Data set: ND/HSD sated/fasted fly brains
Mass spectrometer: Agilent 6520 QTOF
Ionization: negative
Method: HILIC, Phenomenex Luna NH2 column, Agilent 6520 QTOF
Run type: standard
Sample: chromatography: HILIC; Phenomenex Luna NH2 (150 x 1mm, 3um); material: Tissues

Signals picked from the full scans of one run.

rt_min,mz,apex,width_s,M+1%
23.63,554.823,8.6e2,9,-
23.63,431.835,7.8e2,50,-
23.63,337.064,6.8e2,17,-
23.63,348.857,6.3e2,10,-
23.65,533.812,1.7e3,58,-
23.65,596.822,1.7e3,39,-
23.65,652.045,1.0e3,9,-
23.65,366.929,8.0e2,29,-
23.65,674.799,7.0e2,23,-
23.67,134.972,8.4e2,32,-
23.67,397.040,6.2e2,24,-
23.68,838.744,9.6e2,38,-
23.68,521.847,9.6e2,32,-
23.68,198.954,8.3e2,15,-
23.68,275.879,8.2e2,10,-
23.68,366.935,7.6e2,17,-
23.68,372.039,6.3e2,10,-
23.70,413.866,1.9e3,15,-
23.70,311.903,1.8e3,51,-
23.70,851.128,1.2e3,8,-
23.70,864.739,8.9e2,83,-
23.70,458.914,7.9e2,14,-
23.70,942.718,6.6e2,28,-
23.70,551.819,6.5e2,15,-
23.70,235.919,6.5e2,10,-
23.70,702.797,6.3e2,34,-
23.72,398.946,1.3e3,26,-
23.72,699.801,1.3e3,21,-
23.72,502.840,1.2e3,12,-
23.72,503.997,8.2e2,5,-
23.72,340.936,6.6e2,20,-
23.72,354.953,6.6e2,15,-
23.72,390.866,6.4e2,32,-
23.73,275.017,1.5e3,46,-
23.73,786.760,9.5e2,15,-
23.73,762.765,8.5e2,30,-
23.73,983.994,8.0e2,38,-
23.73,581.816,7.9e2,23,-
23.73,374.857,6.3e2,16,-
23.75,456.968,6.2e2,9,-
23.77,657.793,1.6e3,41,-
23.77,792.103,1.5e3,20,-
23.77,640.781,1.0e3,27,-
23.77,478.839,8.0e2,35,-
23.77,561.810,7.3e2,12,-
23.77,595.822,6.7e2,23,-
23.77,276.878,6.5e2,28,-
23.78,501.839,1.8e3,77,-
23.78,784.148,1.7e3,25,32
23.78,839.742,6.6e2,28,-
23.78,778.774,6.2e2,18,-
23.80,665.040,1.4e3,14,-
23.80,396.051,1.2e3,20,-
23.80,558.055,9.8e2,14,-
23.80,640.787,8.4e2,15,-
23.80,581.968,8.3e2,14,-
23.80,562.837,6.6e2,12,-
23.82,332.017,1.4e3,16,-
23.82,378.529,1.3e3,21,-
23.82,379.539,1.0e3,16,-
23.82,758.062,9.2e2,22,-
23.82,635.927,7.6e2,11,-
23.82,742.759,7.1e2,30,-
23.82,598.827,6.9e2,11,-
23.82,597.822,6.6e2,4,-
23.82,606.961,6.6e2,9,-
23.83,196.904,1.2e3,12,-
23.83,637.964,8.5e2,9,-
23.83,175.958,8.1e2,41,-
23.83,683.935,7.5e2,16,-
23.83,619.955,7.2e2,11,-
23.83,863.746,6.7e2,41,-
23.83,604.960,6.2e2,7,-
23.85,424.007,1.8e3,7,-
23.85,622.971,1.1e3,18,-
23.85,624.965,1.0e3,15,60
23.85,504.516,7.6e2,10,-
23.85,793.107,6.3e2,16,-
23.87,517.921,1.4e3,12,-
23.87,483.972,1.1e3,15,-
23.87,255.231,1.0e3,28,-
23.87,520.195,8.4e2,4,-
23.87,477.845,7.7e2,9,-
23.87,292.085,6.8e2,22,-
23.87,399.534,6.5e2,10,-
23.87,276.929,6.2e2,11,-
23.88,778.099,1.7e3,21,-
23.88,760.077,1.6e3,21,35
23.88,503.995,1.3e3,9,-
23.88,761.768,1.1e3,49,-
23.88,657.935,9.5e2,16,-
23.88,417.536,6.7e2,17,-
23.88,779.921,6.5e2,18,-
23.88,881.027,6.2e2,19,-
23.90,605.963,1.6e3,16,-
23.90,176.935,1.2e3,24,-
23.90,557.948,1.2e3,18,-
23.90,580.977,9.2e2,5,-
23.90,753.926,9.1e2,19,-
23.90,285.095,8.4e2,21,-
23.90,653.937,8.1e2,20,-
23.90,709.936,6.5e2,16,-
23.90,800.052,6.1e2,18,-
23.92,885.038,1.6e3,11,-
23.92,504.003,1.1e3,18,-
23.92,495.517,9.6e2,4,-
23.92,700.947,8.2e2,11,-
23.92,294.992,7.2e2,8,-
23.93,275.019,1.2e3,6,-
23.93,285.046,1.1e3,29,-
23.93,818.063,1.1e3,22,-
23.93,336.528,8.9e2,17,-
23.93,836.058,7.9e2,17,-
23.93,427.029,6.6e2,22,-
23.95,424.013,1.9e3,7,-
23.95,814.069,1.7e3,23,-
23.95,465.530,7.0e2,20,-
23.95,619.965,6.2e2,7,-
23.95,475.025,6.1e2,5,-
23.97,798.089,1.7e3,20,-
23.97,344.034,1.6e3,22,-
23.97,533.518,1.4e3,12,-
23.97,339.078,1.3e3,11,-
23.97,320.023,1.0e3,11,-
23.97,563.504,1.0e3,20,-
23.97,510.015,6.9e2,6,-
23.97,819.081,6.2e2,7,-
23.97,572.506,6.1e2,11,-
23.98,401.532,1.2e3,7,-
23.98,454.035,9.7e2,21,-
23.98,984.001,8.5e2,16,-
23.98,598.501,8.3e2,9,-
23.98,884.032,8.3e2,20,-
23.98,988.025,6.7e2,18,87
24.00,816.100,1.1e3,17,-
24.00,524.013,8.3e2,8,-
24.00,580.490,7.9e2,12,-
24.00,383.551,7.6e2,7,-
24.02,494.531,1.8e3,18,51
24.02,474.525,1.3e3,15,-
24.02,357.090,1.1e3,18,-
24.02,495.523,9.9e2,8,-
24.02,838.084,8.7e2,17,-
24.02,394.545,7.1e2,18,-
24.02,972.047,7.1e2,9,-
24.02,328.042,6.4e2,7,-
24.03,401.528,1.6e3,14,-
24.03,485.526,1.5e3,17,-
24.03,463.521,1.5e3,20,38
24.03,890.065,1.3e3,17,-
24.03,441.877,1.3e3,10,-
24.03,243.488,1.2e3,12,-
24.03,446.538,1.1e3,18,-
24.03,894.079,1.1e3,15,-
24.03,290.969,9.7e2,18,-
24.03,254.699,9.3e2,12,-
24.03,972.059,7.3e2,13,-
24.03,479.064,6.9e2,20,-
24.03,493.518,6.6e2,14,-
24.05,1024.037,1.1e3,20,62
24.05,968.023,9.9e2,12,-
24.05,1084.001,9.5e2,13,-
24.05,500.507,8.1e2,20,-
24.05,462.045,8.0e2,12,-
24.05,990.063,7.9e2,19,-
24.05,580.990,7.8e2,11,-
24.05,906.039,7.2e2,16,-
24.05,848.577,6.7e2,15,-
24.05,1050.031,6.2e2,14,-
24.07,559.511,1.8e3,21,56
24.07,435.040,1.5e3,5,-
24.07,589.496,1.4e3,17,64
24.07,424.535,1.1e3,17,72
24.07,404.733,9.9e2,18,-
24.07,492.528,9.4e2,26,-
24.07,253.017,9.0e2,16,-
24.07,486.013,8.7e2,8,-
24.07,510.514,8.7e2,7,-
24.07,494.031,8.1e2,9,-
24.07,373.553,7.1e2,9,-
24.07,482.526,7.1e2,12,-
24.07,531.027,6.5e2,9,-
24.07,475.020,6.4e2,6,-
24.08,315.023,1.9e3,17,-
24.08,729.153,1.7e3,15,44
24.08,380.544,1.6e3,17,-
24.08,352.916,1.4e3,7,-
24.08,78.960,1.3e3,20,-
24.08,835.068,1.3e3,19,-
24.08,575.088,1.2e3,7,-
24.08,505.524,8.8e2,10,-
24.08,750.135,8.7e2,18,-
24.08,857.074,7.7e2,13,-
24.08,724.089,7.4e2,7,-
24.08,631.048,7.1e2,7,-
24.08,870.059,6.9e2,12,-
24.08,1065.995,6.7e2,19,-
24.08,966.161,6.6e2,8,-
24.08,908.051,6.5e2,17,-
24.08,534.021,6.3e2,17,-
